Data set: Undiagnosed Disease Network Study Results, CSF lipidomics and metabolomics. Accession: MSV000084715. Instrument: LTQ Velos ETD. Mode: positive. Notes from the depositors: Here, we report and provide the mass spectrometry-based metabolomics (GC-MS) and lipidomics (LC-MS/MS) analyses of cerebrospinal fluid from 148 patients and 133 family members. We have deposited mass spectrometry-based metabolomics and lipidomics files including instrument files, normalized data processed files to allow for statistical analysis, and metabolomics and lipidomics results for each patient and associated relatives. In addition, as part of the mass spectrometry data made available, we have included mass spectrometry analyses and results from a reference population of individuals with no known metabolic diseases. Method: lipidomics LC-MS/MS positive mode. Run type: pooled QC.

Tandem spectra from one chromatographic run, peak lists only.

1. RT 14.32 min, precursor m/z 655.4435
vs, above 50% of base peak at m/z 637.173 599.267 597.154 638.372.
s, 15-50% at m/z 619.443 595.472 643.958 539.022 410.244 538.118.

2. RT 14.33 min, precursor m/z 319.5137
vs, above 50% of base peak at m/z 301.331 151.135.
s, 15-50% at m/z 261.162 259.050 263.189 259.967 133.108 219.213 261.983 111.132.

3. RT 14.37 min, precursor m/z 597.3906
vs, above 50% of base peak at m/z 387.137.
m, 4-15% at m/z 541.294 331.106.

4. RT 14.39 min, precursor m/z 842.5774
vs, above 50% of base peak at m/z 824.643 784.463 825.558.
s, 15-50% at m/z 806.194 783.277 785.184 756.979 286.968 624.226 722.634.

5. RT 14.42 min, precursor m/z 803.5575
vs, above 50% of base peak at m/z 219.120 786.264 220.104.
s, 15-50% at m/z 221.100.
m, 4-15% at m/z 730.350 203.083 784.865 729.236 204.173.

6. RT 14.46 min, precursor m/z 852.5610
vs, above 50% of base peak at m/z 765.514.
s, 15-50% at m/z 639.526 834.587.
m, 4-15% at m/z 465.380 835.547 552.379.
w, below 4% at m/z 706.478 796.458 763.384 723.644.

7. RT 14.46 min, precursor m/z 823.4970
vs, above 50% of base peak at m/z 823.487 465.297 639.437.
s, 15-50% at m/z 339.289 227.068 401.209.
m, 4-15% at m/z 767.446 127.015 245.094 527.215.

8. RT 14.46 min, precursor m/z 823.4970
vs, above 50% of base peak at m/z 765.380.
s, 15-50% at m/z 639.412 465.252.

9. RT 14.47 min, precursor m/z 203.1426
vs, above 50% of base peak at m/z 161.147 185.109 143.053.
s, 15-50% at m/z 121.153 133.125 123.131 187.100 159.087 119.163 135.152.

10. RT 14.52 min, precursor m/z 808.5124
vs, above 50% of base peak at m/z 808.514.
m, 4-15% at m/z 371.177 370.173 589.344 590.347 152.007.
w, below 4% at m/z 372.179 241.156 219.174 588.341.

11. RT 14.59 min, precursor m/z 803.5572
vs, above 50% of base peak at m/z 219.159 220.157 786.517.
s, 15-50% at m/z 221.200 785.875.
m, 4-15% at m/z 730.501 785.030 729.816 204.223 203.124.

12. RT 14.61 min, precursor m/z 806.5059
vs, above 50% of base peak at m/z 806.499 588.311.
s, 15-50% at m/z 370.142.
m, 4-15% at m/z 241.123.

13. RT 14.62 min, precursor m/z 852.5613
vs, above 50% of base peak at m/z 765.476 808.335 835.552 796.391.
s, 15-50% at m/z 790.527 721.294 816.318 794.288 391.878 736.185.

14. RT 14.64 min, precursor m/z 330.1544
vs, above 50% of base peak at m/z 186.079.
s, 15-50% at m/z 313.291 312.278 258.095 311.379 270.278 145.159 207.124 272.166 268.314.

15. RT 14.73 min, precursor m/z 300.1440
vs, above 50% of base peak at m/z 283.235.
s, 15-50% at m/z 282.218 265.167 177.086 245.111 254.140 243.140 242.014 106.084.
m, 4-15% at m/z 258.977.

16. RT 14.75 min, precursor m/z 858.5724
vs, above 50% of base peak at m/z 822.499 800.648 840.509.
s, 15-50% at m/z 640.308 799.510 773.877 841.469 422.123 812.547 769.335.

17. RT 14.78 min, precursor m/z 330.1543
vs, above 50% of base peak at m/z 186.076 270.101.
s, 15-50% at m/z 312.264 145.097 272.165 313.212 258.146.
m, 4-15% at m/z 311.254 207.135 272.926.

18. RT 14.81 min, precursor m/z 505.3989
vs, above 50% of base peak at m/z 496.751 487.190.
s, 15-50% at m/z 488.214 497.477 444.963 446.978 446.003 385.287 469.382.
m, 4-15% at m/z 389.313.

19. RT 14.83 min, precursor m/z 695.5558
vs, above 50% of base peak at m/z 312.294 595.451.
s, 15-50% at m/z 302.176 467.302 184.133.
m, 4-15% at m/z 555.463 512.371 255.207 394.320 338.286.

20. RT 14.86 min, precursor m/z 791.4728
vs, above 50% of base peak at m/z 433.271.
s, 15-50% at m/z 495.190 439.128 195.042.
m, 4-15% at m/z 791.468.
w, below 4% at m/z 733.411 677.356 656.455 706.789.

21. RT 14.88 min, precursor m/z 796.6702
vs, above 50% of base peak at m/z 670.663 496.197.
s, 15-50% at m/z 440.135 482.507.
m, 4-15% at m/z 314.126 370.189 369.183 182.032.
w, below 4% at m/z 614.601 497.200.

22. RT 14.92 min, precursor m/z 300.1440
vs, above 50% of base peak at m/z 300.145.
s, 15-50% at m/z 283.314 282.189.
m, 4-15% at m/z 128.111 240.270 264.000 121.154 257.285.
w, below 4% at m/z 149.068 241.096.

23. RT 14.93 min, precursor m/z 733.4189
vs, above 50% of base peak at m/z 433.271 195.042 439.128.
s, 15-50% at m/z 495.191.
m, 4-15% at m/z 165.031.

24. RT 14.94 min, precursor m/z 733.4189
vs, above 50% of base peak at m/z 433.253.
s, 15-50% at m/z 677.317 495.162.

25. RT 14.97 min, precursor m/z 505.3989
vs, above 50% of base peak at m/z 407.356 488.290 487.418 496.954.
s, 15-50% at m/z 299.367 445.240 385.190 447.843 447.175 446.500.

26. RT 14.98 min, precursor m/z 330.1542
vs, above 50% of base peak at m/z 186.068 268.277 270.317.
s, 15-50% at m/z 312.236 311.289 258.180 145.125 207.189 313.207.
m, 4-15% at m/z 294.190.

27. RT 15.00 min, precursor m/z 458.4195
vs, above 50% of base peak at m/z 325.319.
s, 15-50% at m/z 174.146.
m, 4-15% at m/z 440.405 156.123.
w, below 4% at m/z 441.323.

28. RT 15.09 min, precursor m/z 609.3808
vs, above 50% of base peak at m/z 475.331 419.180.
s, 15-50% at m/z 591.230 573.518 363.200 549.212 550.965 592.366.
m, 4-15% at m/z 553.300 551.586.

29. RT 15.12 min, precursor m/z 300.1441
vs, above 50% of base peak at m/z 283.175.
m, 4-15% at m/z 282.253 258.102 240.023 168.027 239.058 182.017.

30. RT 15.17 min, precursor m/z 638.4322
vs, above 50% of base peak at m/z 582.282 470.419 629.867 580.288.
s, 15-50% at m/z 450.544 581.312 620.456 621.451 469.459 578.027.

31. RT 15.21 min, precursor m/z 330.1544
vs, above 50% of base peak at m/z 186.052.
s, 15-50% at m/z 312.257 270.293 145.107 256.261 272.109 268.190 311.078.
m, 4-15% at m/z 313.249 258.071.

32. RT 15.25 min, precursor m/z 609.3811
vs, above 50% of base peak at m/z 591.388 592.371 419.150.
s, 15-50% at m/z 590.404 551.497 549.601 548.903 572.548 553.179 475.267.

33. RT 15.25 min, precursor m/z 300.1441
vs, above 50% of base peak at m/z 282.226 283.183.
s, 15-50% at m/z 240.125.
m, 4-15% at m/z 256.003 170.932 211.917 241.072 199.037 232.221 172.150.

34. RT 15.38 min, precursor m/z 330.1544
vs, above 50% of base peak at m/z 330.155.
s, 15-50% at m/z 185.990.
m, 4-15% at m/z 270.142 312.154 268.226 145.079 311.252 258.133 207.233 313.209.

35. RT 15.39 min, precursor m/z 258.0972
vs, above 50% of base peak at m/z 241.224 198.089 240.227.
s, 15-50% at m/z 168.205.
m, 4-15% at m/z 198.893 239.047 230.177 217.051 186.135 157.192.

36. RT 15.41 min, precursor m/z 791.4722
vs, above 50% of base peak at m/z 607.412 495.191.
s, 15-50% at m/z 439.128.
m, 4-15% at m/z 419.256 369.182 313.119 733.419 791.464.
w, below 4% at m/z 332.141 730.445.

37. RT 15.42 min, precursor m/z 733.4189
vs, above 50% of base peak at m/z 607.413 439.129 495.191.
s, 15-50% at m/z 313.120 369.183 419.256 181.026.
m, 4-15% at m/z 283.110 551.351.
w, below 4% at m/z 383.066.

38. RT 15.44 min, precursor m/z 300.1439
vs, above 50% of base peak at m/z 283.217.
s, 15-50% at m/z 240.195.
m, 4-15% at m/z 243.251 269.174 259.079 83.056 239.296 258.163 175.179 220.982.

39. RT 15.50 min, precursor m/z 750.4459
vs, above 50% of base peak at m/z 733.390.
m, 4-15% at m/z 732.493 692.487.
w, below 4% at m/z 690.409.

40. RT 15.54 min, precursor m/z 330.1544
vs, above 50% of base peak at m/z 186.050.
s, 15-50% at m/z 312.335 258.072 145.090 270.240 272.259 313.192 207.236.
m, 4-15% at m/z 255.302 171.010.

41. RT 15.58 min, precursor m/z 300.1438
vs, above 50% of base peak at m/z 283.253 282.320.
s, 15-50% at m/z 225.213 242.249.
m, 4-15% at m/z 109.139 239.930 199.135 168.061 241.097 184.125.

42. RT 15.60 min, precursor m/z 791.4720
vs, above 50% of base peak at m/z 733.448.
s, 15-50% at m/z 405.181.
m, 4-15% at m/z 745.537 755.501 735.271 773.559 732.520 783.087 731.390 723.509.

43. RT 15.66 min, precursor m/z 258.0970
vs, above 50% of base peak at m/z 240.191 241.174.
s, 15-50% at m/z 216.105 216.859 200.065 186.169.
m, 4-15% at m/z 235.284 239.226 200.879 237.210.

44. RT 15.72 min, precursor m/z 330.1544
vs, above 50% of base peak at m/z 330.150.
s, 15-50% at m/z 186.064.
m, 4-15% at m/z 270.297 312.268 258.111 207.177.
w, below 4% at m/z 313.182 187.152 256.186 294.076.

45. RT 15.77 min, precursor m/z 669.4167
vs, above 50% of base peak at m/z 499.239 369.183 555.303.
s, 15-50% at m/z 613.270 557.209 611.361 387.087 313.118.
m, 4-15% at m/z 135.827 388.260.

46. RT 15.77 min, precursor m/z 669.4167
vs, above 50% of base peak at m/z 613.278.
s, 15-50% at m/z 611.276.
m, 4-15% at m/z 651.620 612.604 557.191 369.199 584.349 653.936.
w, below 4% at m/z 652.501.

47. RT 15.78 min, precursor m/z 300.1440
vs, above 50% of base peak at m/z 283.215 241.081.
s, 15-50% at m/z 240.123 284.069 245.098 189.127 254.957 214.999 225.061 253.796.

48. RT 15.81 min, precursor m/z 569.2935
vs, above 50% of base peak at m/z 457.169.
s, 15-50% at m/z 401.107.
m, 4-15% at m/z 513.232.

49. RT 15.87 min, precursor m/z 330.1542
vs, above 50% of base peak at m/z 330.156.
s, 15-50% at m/z 186.071.
m, 4-15% at m/z 268.337 312.306 313.195 145.047 207.131 258.149.
w, below 4% at m/z 256.165 293.904.

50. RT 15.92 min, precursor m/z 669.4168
vs, above 50% of base peak at m/z 369.183 613.269.
s, 15-50% at m/z 458.559 557.204 499.233 157.083 313.121 457.558 368.283 367.283.

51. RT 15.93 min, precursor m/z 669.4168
vs, above 50% of base peak at m/z 613.193.
s, 15-50% at m/z 458.497 611.368.
m, 4-15% at m/z 368.339 367.307 651.297 369.280 459.555 557.222 652.365.

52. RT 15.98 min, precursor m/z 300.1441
vs, above 50% of base peak at m/z 282.301 283.278.
s, 15-50% at m/z 241.293.
m, 4-15% at m/z 254.286 137.094 291.873 242.020 169.176 240.186 230.115.

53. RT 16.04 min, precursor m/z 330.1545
vs, above 50% of base peak at m/z 186.138.
s, 15-50% at m/z 268.318 145.137 312.305 258.188.
m, 4-15% at m/z 311.281 238.233 237.240 207.215 313.258.

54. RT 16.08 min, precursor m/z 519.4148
vs, above 50% of base peak at m/z 501.472 461.251 502.465.
s, 15-50% at m/z 483.199 459.260 459.980 477.412 504.028 403.154 290.341.

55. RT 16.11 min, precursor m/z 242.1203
vs, above 50% of base peak at m/z 182.151 224.235.
s, 15-50% at m/z 200.219 225.122 205.200.
m, 4-15% at m/z 165.055 222.071 206.194 179.191 81.014.

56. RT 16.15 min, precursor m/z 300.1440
vs, above 50% of base peak at m/z 283.201.
s, 15-50% at m/z 239.969 170.002 168.111 172.210 272.262.
m, 4-15% at m/z 107.061 242.173 258.249 291.331.

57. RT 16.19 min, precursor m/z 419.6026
vs, above 50% of base peak at m/z 100.112.
m, 4-15% at m/z 119.129.

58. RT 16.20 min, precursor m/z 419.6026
vs, above 50% of base peak at m/z 100.121.
m, 4-15% at m/z 119.115.
w, below 4% at m/z 275.189.

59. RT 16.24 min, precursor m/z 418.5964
vs, above 50% of base peak at m/z 346.511.
s, 15-50% at m/z 100.142 345.595.

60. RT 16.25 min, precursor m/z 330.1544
vs, above 50% of base peak at m/z 186.116.
s, 15-50% at m/z 270.238 268.266 312.243 311.186 145.138 207.233.
m, 4-15% at m/z 293.969 130.143 170.999.

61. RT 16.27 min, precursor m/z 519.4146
vs, above 50% of base peak at m/z 501.651 461.235.
s, 15-50% at m/z 477.261 483.139 400.876 459.199 435.092 434.009.
m, 4-15% at m/z 502.540 480.687.

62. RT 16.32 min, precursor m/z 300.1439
vs, above 50% of base peak at m/z 283.234 282.283 199.160 258.198.
s, 15-50% at m/z 168.185 242.058 239.892 241.096 169.203.
m, 4-15% at m/z 257.171.

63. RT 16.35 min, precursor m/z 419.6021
vs, above 50% of base peak at m/z 100.112.
m, 4-15% at m/z 119.129 101.115.

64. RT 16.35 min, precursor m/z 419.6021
vs, above 50% of base peak at m/z 100.123.
m, 4-15% at m/z 119.118.

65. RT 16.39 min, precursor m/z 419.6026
vs, above 50% of base peak at m/z 100.077.
s, 15-50% at m/z 275.108.
m, 4-15% at m/z 127.060 293.189 401.242.
w, below 4% at m/z 149.029 101.130 119.113.

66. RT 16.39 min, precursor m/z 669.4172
vs, above 50% of base peak at m/z 499.239 555.302.
s, 15-50% at m/z 369.183 556.305 500.244 611.364 613.273.
m, 4-15% at m/z 612.363 557.206 313.118.

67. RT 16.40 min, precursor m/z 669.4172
vs, above 50% of base peak at m/z 611.340 613.275.
w, below 4% at m/z 369.187 612.265 651.369 633.578.

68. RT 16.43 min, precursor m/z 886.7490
vs, above 50% of base peak at m/z 828.595.
s, 15-50% at m/z 702.701 528.542.

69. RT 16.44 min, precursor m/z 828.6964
vs, above 50% of base peak at m/z 702.689 528.548.
s, 15-50% at m/z 228.074 402.215 127.015 245.094.
m, 4-15% at m/z 246.100 128.022 189.031 227.068.

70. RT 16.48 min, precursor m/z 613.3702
vs, above 50% of base peak at m/z 501.246.
s, 15-50% at m/z 500.243 557.309.
m, 4-15% at m/z 445.183 444.181 499.239 556.306.

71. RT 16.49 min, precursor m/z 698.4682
vs, above 50% of base peak at m/z 611.460.
m, 4-15% at m/z 680.514 681.638.
w, below 4% at m/z 638.830.

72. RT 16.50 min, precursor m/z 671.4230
vs, above 50% of base peak at m/z 612.412.
s, 15-50% at m/z 613.360 611.300.
m, 4-15% at m/z 615.314 635.232 614.469 653.710 652.619.
w, below 4% at m/z 629.002 596.476.

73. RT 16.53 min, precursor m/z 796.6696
vs, above 50% of base peak at m/z 496.522.
s, 15-50% at m/z 440.134 196.048 496.197 195.042.
m, 4-15% at m/z 495.517.

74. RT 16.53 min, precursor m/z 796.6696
vs, above 50% of base peak at m/z 496.461.
m, 4-15% at m/z 740.623 495.808.
w, below 4% at m/z 497.109.

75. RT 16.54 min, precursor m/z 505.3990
vs, above 50% of base peak at m/z 487.226 505.394 497.079 473.283.
s, 15-50% at m/z 221.157 488.166 447.047 445.256 468.933.
m, 4-15% at m/z 333.220.

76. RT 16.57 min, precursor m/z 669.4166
vs, above 50% of base peak at m/z 611.322.
s, 15-50% at m/z 613.293.
m, 4-15% at m/z 613.903 369.256.
w, below 4% at m/z 557.067 558.802 390.278 632.935.

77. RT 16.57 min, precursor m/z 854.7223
vs, above 50% of base peak at m/z 837.582 796.635 795.638.
s, 15-50% at m/z 836.497.
m, 4-15% at m/z 794.235 770.145 832.184 580.363 726.394 818.461.

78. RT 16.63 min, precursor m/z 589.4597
vs, above 50% of base peak at m/z 531.237.
s, 15-50% at m/z 469.222.
m, 4-15% at m/z 571.511 529.076 572.263 531.968 553.075 570.867 323.243 351.083.

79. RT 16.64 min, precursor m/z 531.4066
vs, above 50% of base peak at m/z 345.214.
s, 15-50% at m/z 273.153 513.393 291.181.
m, 4-15% at m/z 111.100 167.153 512.778.
w, below 4% at m/z 185.100 125.107.

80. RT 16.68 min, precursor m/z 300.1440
vs, above 50% of base peak at m/z 283.129.
s, 15-50% at m/z 282.057 182.163.
m, 4-15% at m/z 237.225 226.143 272.196 240.090 258.007 242.066 256.984.

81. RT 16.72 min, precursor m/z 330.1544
vs, above 50% of base peak at m/z 186.073 270.181.
s, 15-50% at m/z 312.247 258.168 268.254 272.243 207.108 269.183 311.314 145.148.

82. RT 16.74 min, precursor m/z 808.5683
vs, above 50% of base peak at m/z 650.363 649.417.
s, 15-50% at m/z 621.383 666.387 537.268.
m, 4-15% at m/z 184.025 648.452 762.498 606.344 620.470.

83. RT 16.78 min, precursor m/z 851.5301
vs, above 50% of base peak at m/z 493.329 667.470.
s, 15-50% at m/z 367.321.
m, 4-15% at m/z 227.068 401.209 527.218 127.015 337.311 668.479.
w, below 4% at m/z 245.094.

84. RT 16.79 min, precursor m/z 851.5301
vs, above 50% of base peak at m/z 793.464.
s, 15-50% at m/z 667.508 493.315.

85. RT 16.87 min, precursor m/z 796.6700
vs, above 50% of base peak at m/z 496.522.
s, 15-50% at m/z 440.134 496.197 196.048 195.042.
m, 4-15% at m/z 495.517.

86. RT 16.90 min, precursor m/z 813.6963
vs, above 50% of base peak at m/z 796.590.
m, 4-15% at m/z 795.614.
w, below 4% at m/z 753.306 756.124.

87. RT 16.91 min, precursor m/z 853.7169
vs, above 50% of base peak at m/z 795.606.
s, 15-50% at m/z 509.240 465.470.
m, 4-15% at m/z 794.685 255.265.
w, below 4% at m/z 495.403 256.251 835.663.

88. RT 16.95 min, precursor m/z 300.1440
vs, above 50% of base peak at m/z 283.277.
s, 15-50% at m/z 258.809 240.303 160.160 273.078.
m, 4-15% at m/z 154.982 242.078 144.826 226.276.
w, below 4% at m/z 240.934.

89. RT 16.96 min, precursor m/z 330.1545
vs, above 50% of base peak at m/z 186.079.
s, 15-50% at m/z 312.116 268.282 313.185 145.132 207.101 258.105 238.197.
m, 4-15% at m/z 311.217 272.098.

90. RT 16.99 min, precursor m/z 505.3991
vs, above 50% of base peak at m/z 496.959.
s, 15-50% at m/z 486.966 469.176 487.689 447.295 446.503 385.424 387.226 493.675 420.888.

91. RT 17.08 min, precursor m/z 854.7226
vs, above 50% of base peak at m/z 652.466 528.475 496.517 219.175.
s, 15-50% at m/z 247.206 133.086 416.178 184.074 604.325 384.151.

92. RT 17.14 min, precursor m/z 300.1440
vs, above 50% of base peak at m/z 282.193 283.159.
s, 15-50% at m/z 240.217 241.217.
m, 4-15% at m/z 264.028 265.299 291.194 270.194 239.041 114.041.

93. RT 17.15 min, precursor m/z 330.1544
vs, above 50% of base peak at m/z 186.038.
s, 15-50% at m/z 311.324 268.260 270.313 145.058 312.301 258.091 295.198 237.273.
m, 4-15% at m/z 272.051.

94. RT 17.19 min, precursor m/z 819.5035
vs, above 50% of base peak at m/z 461.302.
s, 15-50% at m/z 495.191 439.128 195.042.
m, 4-15% at m/z 462.306 120.966 457.205 390.310 496.193 389.303.

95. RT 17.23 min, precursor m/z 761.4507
vs, above 50% of base peak at m/z 461.302 195.042 439.128.
s, 15-50% at m/z 495.191.
m, 4-15% at m/z 165.031.
w, below 4% at m/z 245.094.

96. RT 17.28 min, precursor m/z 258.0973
vs, above 50% of base peak at m/z 241.217 104.075 240.232 198.002.
s, 15-50% at m/z 199.956 186.001 198.897 226.170 183.206 90.002.

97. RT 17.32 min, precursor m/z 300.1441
vs, above 50% of base peak at m/z 282.126 283.191.
s, 15-50% at m/z 242.005 214.810.
m, 4-15% at m/z 201.016 291.821 259.918 285.174 236.257 243.127.

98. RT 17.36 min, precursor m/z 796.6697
vs, above 50% of base peak at m/z 670.663 496.197.
s, 15-50% at m/z 440.134 482.506.
m, 4-15% at m/z 314.126 370.189 369.183 182.032.
w, below 4% at m/z 614.600 497.199.

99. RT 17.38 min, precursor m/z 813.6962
vs, above 50% of base peak at m/z 796.576.
s, 15-50% at m/z 277.965 630.528 184.072 252.202 181.065 241.045 328.890 491.745 176.790.

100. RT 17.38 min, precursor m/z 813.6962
vs, above 50% of base peak at m/z 796.739.
m, 4-15% at m/z 754.858 754.116 756.434 493.308 795.748 476.423 755.644 492.397 775.487.

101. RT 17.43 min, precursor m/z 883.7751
vs, above 50% of base peak at m/z 796.681.
s, 15-50% at m/z 798.498 740.601 825.510.
m, 4-15% at m/z 795.606 741.587 824.437 660.434.

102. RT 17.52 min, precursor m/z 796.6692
vs, above 50% of base peak at m/z 670.663 496.197.
s, 15-50% at m/z 440.134 482.506.
m, 4-15% at m/z 370.189 314.126 369.183 182.032 497.200.
w, below 4% at m/z 614.600.

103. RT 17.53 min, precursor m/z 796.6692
vs, above 50% of base peak at m/z 670.677.
s, 15-50% at m/z 496.200.
m, 4-15% at m/z 740.625 440.159.

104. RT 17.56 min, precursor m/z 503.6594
vs, above 50% of base peak at m/z 503.661.
m, 4-15% at m/z 502.655.
w, below 4% at m/z 503.508 503.815 503.849 503.474 503.781 503.439 503.884 503.542.

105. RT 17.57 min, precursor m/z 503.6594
vs, above 50% of base peak at m/z 402.893.
s, 15-50% at m/z 447.498 404.212.
w, below 4% at m/z 184.218.

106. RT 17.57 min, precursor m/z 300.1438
vs, above 50% of base peak at m/z 282.191 283.242.
s, 15-50% at m/z 240.133 264.184 168.064 245.093.
m, 4-15% at m/z 241.002 175.132 216.244 226.086.

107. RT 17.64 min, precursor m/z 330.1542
vs, above 50% of base peak at m/z 186.093 270.272.
s, 15-50% at m/z 313.227 312.316 145.146 207.108 272.073 258.110 255.246 294.166.

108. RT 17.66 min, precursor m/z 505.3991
vs, above 50% of base peak at m/z 123.117.

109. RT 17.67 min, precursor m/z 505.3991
vs, above 50% of base peak at m/z 448.679.
m, 4-15% at m/z 487.424 496.835 348.413 488.392 184.195 385.298 469.048 486.577 470.537.

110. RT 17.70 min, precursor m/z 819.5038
vs, above 50% of base peak at m/z 635.443 495.191.
s, 15-50% at m/z 439.128.
m, 4-15% at m/z 761.452 369.182 447.288.
w, below 4% at m/z 184.073.

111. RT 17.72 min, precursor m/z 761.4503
vs, above 50% of base peak at m/z 635.443 495.191 439.128.
s, 15-50% at m/z 369.183 313.120 447.287.
m, 4-15% at m/z 181.026 579.382.
w, below 4% at m/z 283.109.

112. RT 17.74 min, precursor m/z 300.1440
vs, above 50% of base peak at m/z 283.265.
s, 15-50% at m/z 265.274 163.154 240.098 157.180 168.167.
m, 4-15% at m/z 285.269 216.862 210.185 216.011.

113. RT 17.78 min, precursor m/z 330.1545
vs, above 50% of base peak at m/z 186.031.
s, 15-50% at m/z 268.321 270.304 207.085 272.111 312.263 313.259 258.070 311.291 145.143.

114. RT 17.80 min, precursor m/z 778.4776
vs, above 50% of base peak at m/z 595.470 146.982.
s, 15-50% at m/z 573.486 719.464.
m, 4-15% at m/z 184.073 441.239 133.086.
w, below 4% at m/z 409.450 774.015.

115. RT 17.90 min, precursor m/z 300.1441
vs, above 50% of base peak at m/z 283.247.
s, 15-50% at m/z 282.179.
m, 4-15% at m/z 169.010 273.083 155.974 241.177 185.159 240.066 223.047.
w, below 4% at m/z 262.108.

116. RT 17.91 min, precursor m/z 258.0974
vs, above 50% of base peak at m/z 240.190 241.073 197.974.
s, 15-50% at m/z 216.197 223.063 200.007 211.229 199.022 213.004 180.941.

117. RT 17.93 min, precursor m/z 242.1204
vs, above 50% of base peak at m/z 181.931 224.188 225.142.
s, 15-50% at m/z 183.104 200.084 196.058.
m, 4-15% at m/z 156.182 138.139 163.192 141.875.

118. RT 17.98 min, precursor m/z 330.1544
vs, above 50% of base peak at m/z 186.067 270.143 268.240.
s, 15-50% at m/z 145.139 313.207 312.300 311.313 207.150 258.186 272.159.
